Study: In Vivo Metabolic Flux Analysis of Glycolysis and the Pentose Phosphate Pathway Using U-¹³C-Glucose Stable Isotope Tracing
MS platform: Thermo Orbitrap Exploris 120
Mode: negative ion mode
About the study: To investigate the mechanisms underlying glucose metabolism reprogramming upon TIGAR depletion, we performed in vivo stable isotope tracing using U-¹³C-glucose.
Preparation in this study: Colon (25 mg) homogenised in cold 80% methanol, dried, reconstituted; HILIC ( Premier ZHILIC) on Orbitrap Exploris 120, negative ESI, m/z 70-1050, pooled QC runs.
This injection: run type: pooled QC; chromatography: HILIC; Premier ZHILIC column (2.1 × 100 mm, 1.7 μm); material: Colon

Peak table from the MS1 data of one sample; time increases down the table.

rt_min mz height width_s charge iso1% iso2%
0.33 387.156 7.5e4 2 - - -
0.34 280.047 1.9e5 2 - - -
0.34 295.831 8.0e4 1 - - -
0.34 351.233 6.7e4 1 - - -
0.34 235.121 4.7e4 2 - - -
0.34 321.028 3.9e5 2 - - -
0.34 389.291 3.6e5 2 1 21 -
0.34 391.249 3.0e5 2 - - -
0.34 311.202 1.6e5 2 - - -
0.34 388.155 1.4e5 2 - - -
0.34 384.311 1.2e5 1 - - -
0.34 299.202 1.1e5 1 - - -
0.34 375.042 1.0e5 2 - - -
0.34 166.040 8.9e4 2 - - -
0.34 155.002 5.4e4 2 - - -
0.35 371.066 2.8e5 2 - - -
0.35 219.175 2.0e5 2 - - -
0.35 160.038 1.7e5 1 - - -
0.35 367.359 1.5e5 1 - - -
0.35 321.210 1.4e5 1 - - -
0.35 236.105 1.3e5 3 - - -
0.35 299.043 1.2e5 2 - - -
0.36 225.008 2.5e5 2 - - -
0.36 323.296 1.5e5 1 - - -
0.37 319.265 4.2e5 4 - - -
0.37 192.184 3.4e5 4 - - -
0.38 341.270 3.9e5 4 - - -
0.38 353.306 3.1e5 4 - - -
0.38 364.255 2.7e5 6 - - -
0.38 280.930 2.6e5 3 - - -
0.39 370.278 4.0e5 4 - - -
0.39 341.306 3.6e5 5 - - -
0.39 308.258 3.5e5 5 - - -
0.40 283.110 4.2e5 2 - - -
0.42 283.228 2.7e5 5 - - -
0.43 360.222 3.2e5 3 - - -
0.43 235.170 2.8e5 3 - - -
0.43 334.206 2.0e5 3 - - -
0.43 330.240 2.0e5 2 - - -
0.43 287.223 1.6e5 2 - - -
